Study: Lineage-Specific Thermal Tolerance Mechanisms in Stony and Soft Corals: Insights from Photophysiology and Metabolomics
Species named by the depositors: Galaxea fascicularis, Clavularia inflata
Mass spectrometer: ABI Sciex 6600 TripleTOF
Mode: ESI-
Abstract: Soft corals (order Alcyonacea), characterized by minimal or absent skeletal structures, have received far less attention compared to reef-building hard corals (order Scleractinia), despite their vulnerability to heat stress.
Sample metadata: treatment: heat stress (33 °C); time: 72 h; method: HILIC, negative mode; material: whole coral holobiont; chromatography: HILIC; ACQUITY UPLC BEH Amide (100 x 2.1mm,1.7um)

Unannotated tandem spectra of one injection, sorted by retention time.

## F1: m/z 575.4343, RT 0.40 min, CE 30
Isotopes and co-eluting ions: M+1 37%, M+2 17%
291.163 | 3; 575.435 | 100

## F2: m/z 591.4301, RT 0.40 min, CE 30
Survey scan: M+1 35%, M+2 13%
307.157 | 2; 335.187 | 1; 591.429 | 100

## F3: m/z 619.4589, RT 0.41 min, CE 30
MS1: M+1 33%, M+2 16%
335.191 | 1; 617.481 | 1; 619.459 | 100

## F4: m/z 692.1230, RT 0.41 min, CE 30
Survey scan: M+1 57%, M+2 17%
619.462 | 2; 689.927 | 1; 692.124 | 100

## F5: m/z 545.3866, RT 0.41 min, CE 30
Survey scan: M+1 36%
263.132 | 5; 281.250 | 1; 291.164 | 1; 545.390 | 100

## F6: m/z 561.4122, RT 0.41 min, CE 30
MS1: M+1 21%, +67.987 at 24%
277.149 | 1; 307.159 | 1; 545.394 | 4; 559.642 | 1;
561.407 | 100

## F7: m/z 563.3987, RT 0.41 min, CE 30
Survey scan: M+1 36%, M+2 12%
307.159 | 5; 563.399 | 100

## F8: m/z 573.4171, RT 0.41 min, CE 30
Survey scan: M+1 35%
263.131 | 1; 291.163 | 3; 563.401 | 5; 573.420 | 100

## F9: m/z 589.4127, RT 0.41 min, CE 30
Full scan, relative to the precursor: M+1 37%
307.156 | 3; 573.417 | 1; 589.417 | 100

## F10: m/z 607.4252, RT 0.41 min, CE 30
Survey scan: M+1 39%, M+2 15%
351.185 | 3; 589.413 | 1; 607.429 | 100

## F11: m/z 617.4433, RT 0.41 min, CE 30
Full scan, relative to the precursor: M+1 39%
335.190 | 1; 607.432 | 4; 617.448 | 100

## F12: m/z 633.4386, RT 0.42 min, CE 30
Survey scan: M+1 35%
351.183 | 1; 548.400 | 1; 617.450 | 1; 631.428 | 1;
633.444 | 100

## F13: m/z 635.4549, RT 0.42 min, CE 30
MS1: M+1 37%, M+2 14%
351.185 | 1; 379.216 | 1; 633.438 | 1; 635.456 | 100

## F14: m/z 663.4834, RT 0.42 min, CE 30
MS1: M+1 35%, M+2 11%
379.216 | 1; 635.464 | 4; 663.487 | 100

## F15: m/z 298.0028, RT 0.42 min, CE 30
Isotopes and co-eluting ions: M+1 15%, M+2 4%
159.033 | 7; 218.049 | 100

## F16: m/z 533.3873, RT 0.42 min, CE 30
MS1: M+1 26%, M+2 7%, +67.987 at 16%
263.133 | 2; 277.149 | 3; 291.159 | 1; 533.387 | 100

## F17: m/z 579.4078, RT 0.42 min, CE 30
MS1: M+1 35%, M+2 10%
323.165 | 3; 579.412 | 100

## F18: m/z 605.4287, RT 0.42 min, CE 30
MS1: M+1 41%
323.164 | 1; 579.397 | 2; 579.420 | 1; 605.426 | 100

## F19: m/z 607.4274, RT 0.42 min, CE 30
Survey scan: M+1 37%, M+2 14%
351.183 | 2; 607.431 | 100

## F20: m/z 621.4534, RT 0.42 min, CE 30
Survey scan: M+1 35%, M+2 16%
337.183 | 1; 607.438 | 2; 621.456 | 100

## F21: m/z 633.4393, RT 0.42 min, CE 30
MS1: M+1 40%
351.186 | 1; 548.407 | 1; 621.458 | 2; 633.444 | 100

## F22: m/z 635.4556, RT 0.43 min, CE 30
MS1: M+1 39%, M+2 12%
351.186 | 1; 379.212 | 1; 633.441 | 1; 635.457 | 100

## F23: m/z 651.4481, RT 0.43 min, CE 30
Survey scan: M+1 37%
395.212 | 1; 635.453 | 7; 651.451 | 100

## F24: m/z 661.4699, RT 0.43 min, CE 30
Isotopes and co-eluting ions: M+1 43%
379.224 | 1; 519.372 | 1; 651.458 | 4; 661.473 | 100

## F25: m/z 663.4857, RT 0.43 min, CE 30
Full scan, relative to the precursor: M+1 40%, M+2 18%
379.211 | 1; 661.378 | 1; 663.486 | 100

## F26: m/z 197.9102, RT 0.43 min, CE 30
57.977 | 100

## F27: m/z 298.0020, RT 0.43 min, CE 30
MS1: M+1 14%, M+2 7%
159.034 | 6; 218.045 | 100

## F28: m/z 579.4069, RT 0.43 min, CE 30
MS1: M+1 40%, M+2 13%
323.166 | 3; 579.408 | 100

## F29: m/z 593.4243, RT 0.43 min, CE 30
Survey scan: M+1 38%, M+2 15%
337.182 | 2; 579.410 | 1; 593.424 | 100

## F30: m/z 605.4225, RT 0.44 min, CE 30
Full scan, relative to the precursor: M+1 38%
323.165 | 1; 593.421 | 6; 605.425 | 100

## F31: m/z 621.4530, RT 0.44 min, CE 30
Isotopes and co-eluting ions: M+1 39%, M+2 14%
337.187 | 1; 621.455 | 100

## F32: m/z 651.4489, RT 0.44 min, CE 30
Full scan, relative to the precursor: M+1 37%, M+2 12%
395.209 | 1; 621.453 | 3; 649.366 | 1; 651.448 | 100

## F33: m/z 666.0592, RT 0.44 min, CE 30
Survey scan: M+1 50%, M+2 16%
651.452 | 1; 666.061 | 100

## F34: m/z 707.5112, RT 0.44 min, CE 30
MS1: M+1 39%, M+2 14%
423.238 | 1; 565.401 | 1; 666.063 | 2; 707.512 | 100

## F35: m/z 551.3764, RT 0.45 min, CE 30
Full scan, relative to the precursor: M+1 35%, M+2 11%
295.136 | 3; 551.378 | 100

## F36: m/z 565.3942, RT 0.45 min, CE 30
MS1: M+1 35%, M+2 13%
309.153 | 4; 565.395 | 100

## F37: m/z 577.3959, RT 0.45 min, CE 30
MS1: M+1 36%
323.165 | 1; 565.397 | 9; 575.545 | 1; 577.395 | 100

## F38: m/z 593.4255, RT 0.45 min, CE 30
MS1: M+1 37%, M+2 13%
309.153 | 1; 337.183 | 2; 593.426 | 100

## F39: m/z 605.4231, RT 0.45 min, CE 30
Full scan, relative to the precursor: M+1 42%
323.168 | 1; 593.429 | 7; 605.426 | 100

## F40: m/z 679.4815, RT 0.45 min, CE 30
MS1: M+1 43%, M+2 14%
605.428 | 2; 679.483 | 100

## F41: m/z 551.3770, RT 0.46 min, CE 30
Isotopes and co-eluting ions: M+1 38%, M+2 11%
295.138 | 4; 551.379 | 100

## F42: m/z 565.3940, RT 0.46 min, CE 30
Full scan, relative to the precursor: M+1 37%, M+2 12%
309.154 | 3; 565.396 | 100

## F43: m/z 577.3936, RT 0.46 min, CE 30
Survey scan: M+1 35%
295.135 | 1; 323.170 | 1; 565.393 | 13; 577.395 | 100

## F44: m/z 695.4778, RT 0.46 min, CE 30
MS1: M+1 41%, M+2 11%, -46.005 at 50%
439.237 | 1; 677.490 | 1; 695.477 | 100

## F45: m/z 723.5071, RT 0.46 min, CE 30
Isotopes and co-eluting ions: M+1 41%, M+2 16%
467.262 | 1; 695.486 | 1; 721.200 | 1; 723.507 | 100

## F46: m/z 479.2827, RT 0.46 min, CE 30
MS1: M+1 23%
96.959 | 14; 479.284 | 100

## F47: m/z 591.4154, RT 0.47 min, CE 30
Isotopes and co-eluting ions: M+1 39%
309.154 | 1; 591.416 | 100

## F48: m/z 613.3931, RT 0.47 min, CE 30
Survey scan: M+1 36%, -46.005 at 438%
309.146 | 1; 309.165 | 1; 591.407 | 13; 591.435 | 2;
613.390 | 100

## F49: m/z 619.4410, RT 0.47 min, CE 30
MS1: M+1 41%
337.180 | 1; 619.442 | 100

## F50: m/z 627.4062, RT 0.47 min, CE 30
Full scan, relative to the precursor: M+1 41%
323.168 | 2; 339.201 | 1; 619.440 | 5; 627.409 | 100

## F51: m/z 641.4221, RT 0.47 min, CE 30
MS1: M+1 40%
309.154 | 1; 337.187 | 1; 579.402 | 1; 627.406 | 2;
641.425 | 100

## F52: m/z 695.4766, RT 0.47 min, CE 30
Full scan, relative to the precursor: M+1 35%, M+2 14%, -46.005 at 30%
439.228 | 1; 641.433 | 1; 695.477 | 100

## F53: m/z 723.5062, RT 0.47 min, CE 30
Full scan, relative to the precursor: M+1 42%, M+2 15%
467.262 | 1; 565.392 | 1; 579.419 | 1; 695.479 | 2;
721.169 | 1; 723.508 | 100

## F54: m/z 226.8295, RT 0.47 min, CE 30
99.927 | 100; 126.908 | 5

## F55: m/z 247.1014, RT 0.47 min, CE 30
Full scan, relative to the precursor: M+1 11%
79.960 | 13; 80.964 | 7; 96.960 | 100; 247.098 | 57

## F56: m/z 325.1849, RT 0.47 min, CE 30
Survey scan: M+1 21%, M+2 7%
183.012 | 11; 325.185 | 100

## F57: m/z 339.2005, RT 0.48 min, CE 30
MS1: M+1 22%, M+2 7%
183.012 | 6; 339.201 | 100

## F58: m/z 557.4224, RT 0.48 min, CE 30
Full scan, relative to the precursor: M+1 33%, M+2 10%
255.229 | 1; 273.151 | 1; 273.177 | 1; 283.254 | 1;
301.180 | 2; 339.202 | 3; 557.425 | 100

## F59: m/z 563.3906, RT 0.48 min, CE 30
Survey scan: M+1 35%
307.149 | 2; 309.148 | 1; 563.390 | 100

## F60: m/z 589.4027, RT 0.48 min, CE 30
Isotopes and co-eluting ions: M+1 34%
307.156 | 1; 309.161 | 1; 563.390 | 5; 587.538 | 1;
589.402 | 100

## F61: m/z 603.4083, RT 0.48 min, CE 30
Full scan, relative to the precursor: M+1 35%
323.164 | 1; 337.216 | 1; 589.399 | 2; 603.410 | 100

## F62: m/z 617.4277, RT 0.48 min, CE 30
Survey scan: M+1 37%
337.183 | 1; 603.404 | 2; 617.431 | 100

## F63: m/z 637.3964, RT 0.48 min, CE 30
309.149 | 100; 311.167 | 83; 325.186 | 76; 353.182 | 63;
635.394 | 69

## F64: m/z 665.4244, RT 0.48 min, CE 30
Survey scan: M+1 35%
325.183 | 4; 337.189 | 3; 339.200 | 5; 339.238 | 1;
409.111 | 1; 580.410 | 1; 605.366 | 1; 637.400 | 2;
637.431 | 2; 637.455 | 5; 665.426 | 100

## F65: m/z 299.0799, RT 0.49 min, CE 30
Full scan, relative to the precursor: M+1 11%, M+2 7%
57.978 | 1; 85.031 | 1; 96.958 | 19; 126.906 | 2;
159.036 | 6; 185.008 | 4; 218.052 | 3; 219.037 | 2;
219.048 | 12; 219.072 | 2; 297.145 | 3; 299.080 | 100

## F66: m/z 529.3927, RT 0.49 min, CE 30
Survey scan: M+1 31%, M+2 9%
255.235 | 4; 273.153 | 8; 339.207 | 3; 529.395 | 100

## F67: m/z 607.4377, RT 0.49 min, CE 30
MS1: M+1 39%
323.169 | 1; 607.440 | 100

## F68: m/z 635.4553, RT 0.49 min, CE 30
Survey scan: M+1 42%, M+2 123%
309.166 | 1; 607.407 | 1; 607.436 | 4; 633.437 | 1;
635.446 | 100

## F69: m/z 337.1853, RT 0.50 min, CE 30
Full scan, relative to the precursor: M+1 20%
96.962 | 2; 183.014 | 3; 311.169 | 31; 337.185 | 100

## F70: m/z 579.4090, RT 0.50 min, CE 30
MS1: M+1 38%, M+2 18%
323.169 | 2; 579.411 | 100

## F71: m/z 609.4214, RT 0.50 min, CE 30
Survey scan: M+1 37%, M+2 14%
353.180 | 1; 579.405 | 1; 607.478 | 1; 609.424 | 100

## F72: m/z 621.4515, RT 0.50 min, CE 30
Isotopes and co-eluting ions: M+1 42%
337.185 | 1; 609.420 | 2; 621.447 | 100

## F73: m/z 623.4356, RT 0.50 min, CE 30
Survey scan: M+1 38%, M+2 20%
311.164 | 1; 339.168 | 1; 621.457 | 1; 623.436 | 100

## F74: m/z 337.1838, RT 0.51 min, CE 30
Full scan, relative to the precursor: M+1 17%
96.959 | 1; 183.014 | 1; 224.050 | 1; 237.059 | 1;
258.968 | 1; 323.172 | 2; 337.184 | 100
